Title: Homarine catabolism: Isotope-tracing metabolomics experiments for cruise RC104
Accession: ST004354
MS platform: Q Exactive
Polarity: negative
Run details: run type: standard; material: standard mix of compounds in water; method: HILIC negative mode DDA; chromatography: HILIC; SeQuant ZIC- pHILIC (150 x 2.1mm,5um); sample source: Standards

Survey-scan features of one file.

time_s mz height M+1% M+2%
612 227.045 1.3e5 26 -
614 61.995 2.1e6 1 -
614 62.996 1.9e6 - -
614 65.013 1.3e5 - -
614 212.094 1.2e5 - -
614 120.056 1.2e5 - -
614 111.055 7.7e4 - -
614 66.008 7.5e4 - -
615 154.017 1.7e6 3 1
615 214.081 1.8e5 - -
615 61.001 1.7e5 - -
616 316.088 8.9e4 15 -
618 253.093 6.9e5 9 -
619 61.995 2.0e6 - -
619 214.081 1.6e5 - -
619 131.035 1.2e5 - -
619 130.040 9.8e4 - -
620 106.040 1.9e6 5 -
620 107.035 5.2e5 - -
620 109.039 4.9e5 4 -
620 91.029 3.0e5 - -
620 132.056 2.7e5 - -
620 145.051 1.8e5 - -
620 105.045 1.4e5 - -
620 136.051 1.2e5 - -
620 134.035 1.2e5 - -
620 148.051 1.1e5 11 -
620 163.062 1.1e5 - -
620 157.051 1.0e5 - -
620 118.040 9.9e4 - -
620 122.035 9.7e4 - -
620 123.055 9.1e4 - -
620 133.051 9.1e4 - -
620 121.051 8.9e4 - -
620 150.066 8.9e4 - -
620 171.067 7.8e4 - -
620 110.035 7.5e4 - -
620 111.055 7.3e4 - -
621 83.024 3.4e5 - -
621 92.024 1.4e5 - -
621 68.013 9.1e4 - -
623 141.000 7.6e4 - -
628 135.029 1.8e6 5 -
628 61.001 1.2e5 - -
629 131.035 8.8e4 - -
629 130.040 8.7e4 - -
633 214.081 1.5e5 - -
634 149.027 8.2e4 - -
640 160.061 7.3e5 6 -
642 181.071 9.7e5 6 -
642 142.050 1.1e5 7 -
642 61.017 9.2e4 - -
643 244.067 9.6e4 - -
648 344.040 5.2e5 11 -
648 212.055 1.1e5 - -
651 239.115 4.3e5 10 -
658 61.001 1.3e5 - -
662 105.045 8.4e4 - -
664 61.017 7.6e4 - -
665 132.983 3.9e5 - -
666 134.981 1.1e5 - -
667 172.976 9.6e4 - -
670 190.974 1.3e5 - -
672 133.984 9.6e4 12 -
675 139.960 2.1e5 - -
676 141.000 7.1e4 - -
680 145.051 9.8e4 - -
680 163.986 7.4e4 - -
681 61.987 2.7e6 - -
681 106.942 9.6e4 - -
683 124.006 3.1e6 2 4
683 61.001 1.6e5 - -
684 125.017 3.6e5 6 4
684 98.006 8.9e4 - -
685 61.995 1.9e6 - -
685 214.081 1.6e5 12 9
685 61.017 9.3e4 - -
688 61.001 1.6e5 - -
688 61.115 1.1e5 - -
694 141.000 7.3e4 - -
698 195.050 6.4e5 - -
700 83.024 3.5e5 - -
700 81.045 1.8e5 - -
700 103.998 1.7e5 - -
700 145.051 1.2e5 9 -
700 111.055 8.0e4 - -
700 118.050 7.8e4 - -
700 68.013 7.7e4 - -
700 95.024 7.1e4 - -
702 214.081 1.2e5 - -
703 96.976 7.3e4 - -
704 61.017 8.8e4 - -
707 74.993 1.1e6 - -
715 346.056 3.4e5 12 -
715 76.990 2.0e5 - -
716 122.035 9.2e4 - -
716 120.055 8.5e4 - -
716 131.035 7.8e4 - -
719 662.102 2.8e5 22 8
720 214.081 1.3e5 - -
721 75.993 1.5e5 - -
722 146.045 3.1e5 6 -
722 61.017 1.1e5 - -
725 61.001 1.3e5 - -
725 128.034 1.0e5 - -
726 188.056 1.9e6 7 1
726 144.066 7.4e4 - -
728 102.055 1.1e5 - -
729 61.017 7.1e4 - -
730 131.035 7.7e4 - -
731 225.099 4.2e5 9 -
731 92.024 1.3e5 - -
733 136.051 1.1e5 - -
733 65.013 8.4e4 - -
733 68.013 7.5e4 - -
733 110.035 7.3e4 - -
734 154.017 8.9e5 3 -
734 61.000 1.0e5 - -
735 88.039 1.8e5 - -
737 152.001 2.3e5 - -
738 61.001 1.2e5 - -
740 214.081 1.1e5 - -
743 61.000 1.1e5 - -
744 61.987 1.6e6 - -
744 145.051 1.1e5 - -
745 214.081 1.3e5 - -
750 138.022 9.6e5 4 4
751 61.001 1.1e5 - -
752 160.061 4.6e5 6 -
753 61.987 1.6e6 - -
755 156.029 7.8e5 6 -
755 174.040 1.6e5 9 -
755 214.081 1.2e5 - -
756 112.039 1.4e5 10 -
756 61.017 9.3e4 - -
757 212.055 8.6e4 - -
761 214.081 1.4e5 - -
762 129.018 1.5e6 5 -
762 85.028 5.1e5 4 -
763 61.000 1.3e5 - -
766 171.005 4.2e5 4 -
770 341.109 4.3e5 11 3
771 107.035 3.7e5 4 -
771 121.051 8.1e4 - -
771 133.051 8.1e4 - -
771 131.035 7.7e4 - -
773 606.074 2.8e5 21 5
773 302.533 9.6e4 22 -
778 221.972 9.2e4 10 -
779 122.024 8.7e4 - -
780 96.968 2.0e5 - -
781 167.996 5.3e5 4 6
781 145.051 1.4e5 - -
781 92.024 1.3e5 - -
781 65.013 1.0e5 - -
781 136.050 1.0e5 - -
781 163.062 9.0e4 - -
781 122.035 8.3e4 - -
781 150.066 7.7e4 - -
781 134.035 7.6e4 - -
781 131.035 7.4e4 - -
781 61.017 7.3e4 - -
783 61.987 1.5e6 - -
784 62.996 1.5e6 - -
784 214.081 1.3e5 - -
787 212.094 8.8e4 - -
793 206.952 1.3e5 - -
794 61.995 1.4e6 - -
795 61.987 1.5e6 - -
795 190.974 1.0e5 - -
798 237.055 7.8e4 - -
800 212.094 8.4e4 - -
802 229.011 2.7e5 7 -
802 426.022 7.5e4 18 -
804 214.081 1.3e5 - -
807 61.995 1.5e6 - -
807 259.022 3.9e5 - -
809 61.987 1.3e6 - -
810 243.018 4.4e5 7 5
811 61.017 9.7e4 - -
811 61.115 8.5e4 - -
814 122.975 8.7e4 - -
814 131.035 7.9e4 - -
815 190.974 9.6e4 - -
816 221.060 8.2e4 - -
820 61.987 1.3e6 1 -
820 74.993 9.7e5 - -
820 61.001 1.2e5 - -
824 61.017 7.9e4 - -
825 214.081 1.2e5 - -
825 212.055 9.9e4 - -
825 282.020 8.3e4 - -
828 565.047 3.1e5 15 4
831 148.961 3.1e5 - -
833 61.000 7.5e4 - -
839 131.035 8.3e4 - -
842 61.000 1.1e5 - -
843 61.017 1.0e5 - -
845 362.051 2.4e5 13 -
845 214.081 1.3e5 - -
846 61.001 1.2e5 - -
849 150.970 7.8e5 3 4
850 186.947 1.7e6 3 28
850 61.995 1.5e6 - -
850 62.996 1.5e6 - -
851 259.022 3.5e5 - -
851 61.000 1.3e5 - -
853 742.068 1.4e5 - -
853 309.506 8.9e4 22 -
855 61.987 1.3e6 - -
855 214.080 1.3e5 - -
856 527.958 7.2e4 - -
862 131.035 1.0e5 - -
865 214.081 1.2e5 - -
865 61.017 7.9e4 - -
867 61.001 1.2e5 - -
869 184.985 7.5e4 - -
873 61.987 1.2e6 - -
877 611.145 1.3e5 25 -
877 689.088 9.1e4 - -
880 138.970 1.2e6 2 1
881 61.987 1.2e6 - -
884 61.115 8.1e4 - -
885 96.959 3.1e6 - -
885 98.955 1.3e5 - -
886 61.987 1.2e6 - -
886 136.939 2.2e5 11 19
886 118.941 1.1e5 - -
888 131.035 7.2e4 - -
889 152.917 1.0e5 - -
892 61.987 1.2e6 - -
894 61.017 7.9e4 - -
897 191.019 1.5e5 - -
897 214.081 1.2e5 - -
899 141.000 7.1e4 - -
906 61.017 7.7e4 - -
910 157.015 8.2e4 - -
914 214.081 1.2e5 - -
915 61.987 1.2e6 - -
916 188.954 7.3e4 - -
918 61.017 7.1e4 - -
920 132.056 2.3e5 - -
920 145.051 1.5e5 - -
920 121.051 7.5e4 - -
924 61.001 1.2e5 - -
932 61.017 9.2e4 - -
938 214.081 1.3e5 14 9
940 61.000 1.1e5 - -
940 61.017 1.1e5 - -
946 214.080 1.1e5 - -
953 145.051 1.3e5 - -
954 61.987 1.1e6 - -
955 61.017 8.4e4 - -
958 91.029 2.8e5 - -
958 145.051 1.6e5 10 -
958 122.035 1.4e5 - -
958 105.045 1.1e5 - -
958 131.035 9.6e4 - -
958 123.055 9.5e4 - -
958 124.050 8.3e4 - -
958 121.051 8.2e4 - -
961 62.996 1.6e6 - -
962 61.987 1.2e6 - -
962 61.001 1.3e5 - -
966 145.051 2.0e5 - -
966 121.051 1.2e5 - -
966 131.035 1.1e5 - -
966 108.019 7.1e4 - -
969 61.017 7.5e4 - -
973 61.987 1.0e6 - -
975 214.081 1.2e5 - -
977 131.035 1.1e5 - -
977 118.040 9.9e4 - -
977 121.051 9.1e4 - -
981 214.080 1.1e5 - -
985 61.115 1.0e5 - -
986 214.080 1.3e5 - -
986 131.035 8.6e4 - -
989 61.001 1.1e5 - -
993 121.051 7.8e4 - -
994 116.927 1.6e5 - -
995 61.017 8.7e4 - -
999 214.081 1.4e5 - -
1000 80.964 8.7e4 - -
1011 145.051 2.7e5 - -
1011 131.035 1.2e5 - -
1011 121.051 1.1e5 - -
1012 214.081 1.2e5 - -
1012 61.115 9.2e4 - -
1012 61.017 8.9e4 - -
1016 94.979 8.2e5 - -
1017 61.987 1.1e6 - -
1020 61.001 1.4e5 - -
1021 86.023 8.5e4 - -
1021 61.017 7.3e4 - -
1023 61.001 1.2e5 - -
1025 121.051 8.8e4 - -
1027 214.081 1.2e5 - -
1037 214.081 1.3e5 - -
1037 134.981 7.5e4 - -
1045 131.035 9.7e4 - -
1046 61.001 1.2e5 - -
1053 94.979 7.7e5 - -
1058 122.035 1.9e5 - -
1058 131.035 1.2e5 - -
1058 121.051 1.0e5 - -
1058 133.051 9.0e4 - -
1058 61.017 8.7e4 - -
1058 130.040 8.6e4 - -
1058 159.067 7.6e4 - -
1063 214.081 1.1e5 - -
1067 94.979 8.3e5 - -
1068 61.987 8.7e5 - -
1068 61.017 7.2e4 - -
1075 121.051 1.2e5 - -
1075 131.035 1.1e5 - -
1076 214.081 1.3e5 - -
1084 61.001 1.2e5 - -
1090 61.000 1.1e5 - -
1090 214.080 1.1e5 15 -
1095 118.008 1.6e5 - -
1095 61.115 8.5e4 - -
1097 61.987 7.9e5 - -
1104 121.051 1.1e5 - -
1107 61.017 1.0e5 - -
1108 94.979 8.0e5 - -
1111 131.035 1.7e5 - -
1111 90.008 9.1e4 - -
1112 121.051 1.3e5 - -
1112 61.001 1.2e5 - -
1112 121.040 9.7e4 - -
1118 131.035 1.2e5 - -
1119 61.001 1.1e5 - -
1120 214.081 1.2e5 - -
1125 61.000 1.2e5 - -
1126 214.080 1.1e5 - -
1126 61.017 7.7e4 - -
1128 118.008 1.8e5 - -
1140 171.067 1.1e5 - -
1141 145.051 2.5e5 - -
1141 131.035 1.4e5 - -
1144 61.001 1.1e5 - -
1148 61.017 7.1e4 - -
1151 214.081 1.2e5 - -
1154 94.979 7.8e5 - -
1158 61.001 1.1e5 - -
1161 214.080 1.2e5 - -
1163 61.987 8.9e5 - -
1163 61.017 9.4e4 - -
1165 61.115 8.6e4 - -
1172 61.017 7.8e4 - -
1175 94.979 7.7e5 - -
1175 61.016 8.5e4 - -
1178 121.051 1.2e5 - -
1181 61.987 8.3e5 - -
1181 214.081 1.2e5 - -
1182 212.055 9.2e4 - -
1184 61.001 1.0e5 - -
1185 145.051 2.9e5 - -
1185 131.035 1.6e5 9 -
1185 66.008 9.3e4 - -
1185 90.008 8.7e4 - -
1186 65.997 8.5e4 - -
1189 61.987 8.3e5 - -
1189 214.081 1.3e5 - -
1192 61.000 1.3e5 - -
1192 61.017 8.6e4 - -
1198 214.081 1.2e5 18 -
1198 61.001 1.0e5 - -
1199 212.094 1.1e5 - -
1202 121.051 1.6e5 - -
1202 159.067 1.2e5 - -
1202 189.077 8.6e4 - -
1203 157.051 1.3e5 - -
1203 90.008 8.0e4 - -
1205 61.017 8.0e4 - -
1211 61.001 1.3e5 - -
1211 61.115 8.6e4 - -
1211 61.017 7.7e4 - -
1214 74.993 7.7e5 - -
1215 61.001 1.1e5 - -
1217 107.024 2.5e5 - -
1217 105.045 2.2e5 10 -
1217 131.035 2.0e5 - -
1217 66.008 1.9e5 - -
1217 65.997 1.4e5 - -
1217 94.003 8.3e4 - -
1217 140.045 8.1e4 - -
1217 96.008 8.0e4 - -
1218 61.987 7.8e5 - -
1219 147.067 1.1e5 - -
1234 61.987 7.5e5 - -
1238 61.001 1.2e5 - -
1240 131.035 1.9e5 - -
1246 61.987 7.9e5 - -
1246 214.081 1.2e5 - -
1251 61.000 1.4e5 - -
1257 61.987 7.6e5 - -
1259 94.979 7.2e5 - -
1260 214.081 1.1e5 - -
